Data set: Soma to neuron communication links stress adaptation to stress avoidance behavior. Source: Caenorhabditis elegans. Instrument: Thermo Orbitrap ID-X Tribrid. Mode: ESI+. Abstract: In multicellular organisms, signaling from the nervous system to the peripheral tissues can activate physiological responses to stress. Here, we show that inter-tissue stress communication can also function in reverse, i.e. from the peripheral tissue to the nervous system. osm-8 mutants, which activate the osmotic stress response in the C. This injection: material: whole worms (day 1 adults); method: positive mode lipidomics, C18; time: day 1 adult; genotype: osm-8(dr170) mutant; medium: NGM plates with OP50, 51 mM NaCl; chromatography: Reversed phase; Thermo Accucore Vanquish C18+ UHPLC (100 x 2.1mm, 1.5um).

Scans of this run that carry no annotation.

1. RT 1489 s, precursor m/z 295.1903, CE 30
58.054:100 52.369:74 68.822:70

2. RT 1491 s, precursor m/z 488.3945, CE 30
285.266:100 150.082:100 295.833:96 461.342:94

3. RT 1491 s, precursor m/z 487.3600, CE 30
487.363:100 102.127:22 425.887:21 369.147:20 85.955:19

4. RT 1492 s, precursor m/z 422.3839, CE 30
222.821:100 148.125:93 232.006:91 162.260:89

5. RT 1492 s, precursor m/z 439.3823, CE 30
88.172:100 107.966:91 64.757:84 89.372:83 373.650:81

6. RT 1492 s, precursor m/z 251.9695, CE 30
102.128:100 59.876:24 55.355:22 51.800:21 75.710:19

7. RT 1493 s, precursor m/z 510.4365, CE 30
89.060:100 438.684:86 76.657:85

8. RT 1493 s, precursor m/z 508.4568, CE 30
88.112:100 118.123:67 476.579:37 178.887:36 162.154:30 69.944:29

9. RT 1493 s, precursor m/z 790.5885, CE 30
89.060:100 133.086:94 433.412:55 556.167:53 449.030:48 463.705:41

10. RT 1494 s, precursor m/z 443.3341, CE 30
443.336:100 282.257:16 226.020:16 365.429:15

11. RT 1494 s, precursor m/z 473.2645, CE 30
59.060:100 333.392:25 89.927:19

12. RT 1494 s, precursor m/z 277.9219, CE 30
107.967:100 82.673:30 146.154:27 217.156:26

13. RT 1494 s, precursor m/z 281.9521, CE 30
104.992:100 55.925:46 92.029:42

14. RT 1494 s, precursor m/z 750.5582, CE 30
88.112:100

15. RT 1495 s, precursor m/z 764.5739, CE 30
102.128:100 632.321:4 123.922:3 130.844:3

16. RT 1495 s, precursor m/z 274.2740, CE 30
274.274:100 107.966:35 173.262:16 145.484:15 132.224:14 160.214:13

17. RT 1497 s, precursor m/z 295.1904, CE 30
209.712:100 86.884:94 67.376:89 64.393:85 91.266:83 211.062:81

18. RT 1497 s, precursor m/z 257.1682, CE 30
257.167:100 175.091:11

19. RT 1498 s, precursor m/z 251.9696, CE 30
102.128:100 69.936:25 193.109:23 101.922:20

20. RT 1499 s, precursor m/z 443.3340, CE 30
443.336:100 164.815:17 75.120:16 54.585:15 119.729:14 340.357:14

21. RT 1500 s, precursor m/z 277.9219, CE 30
107.967:100 134.638:33 57.262:32 151.606:32 146.361:29 205.663:28 245.092:28 177.795:26

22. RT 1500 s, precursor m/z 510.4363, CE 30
89.059:100 62.743:92 83.073:83 128.443:81

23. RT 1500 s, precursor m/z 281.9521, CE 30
104.993:100 113.683:59 66.159:59 126.061:58 83.376:51 109.609:51 138.633:49 165.674:49 107.489:49

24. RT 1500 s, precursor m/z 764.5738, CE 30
102.128:100 85.275:3 120.769:3 163.275:3 401.856:3 344.113:3

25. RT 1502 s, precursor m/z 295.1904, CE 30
228.105:100 148.095:94 178.831:93 159.140:93 278.096:91 231.283:90 72.084:90 145.034:88 90.044:88 186.195:88 110.925:87 52.043:86 148.047:85 209.044:85 63.990:85 198.795:85 247.078:84 160.045:82 209.910:82 59.943:81 165.165:81 226.904:81 89.972:80 240.942:80 129.847:79 125.998:79 65.031:79 78.914:79 235.788:78 165.146:78 156.891:77 88.948:77 108.020:77 78.094:76 217.773:75 56.073:75

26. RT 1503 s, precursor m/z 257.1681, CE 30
257.167:100 66.276:10

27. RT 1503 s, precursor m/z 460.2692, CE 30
159.065:100 383.317:51 119.085:37 71.419:18 68.639:18 165.667:17 160.392:17 73.797:16 53.428:16

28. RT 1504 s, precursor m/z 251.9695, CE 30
102.128:100 88.112:49 54.841:34 113.491:31 64.196:30 171.772:28 111.234:27 105.221:27

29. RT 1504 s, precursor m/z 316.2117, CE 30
316.216:100 55.515:87

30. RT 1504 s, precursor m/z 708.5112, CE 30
607.393:100 551.326:92 495.268:51 80.021:46 182.067:39
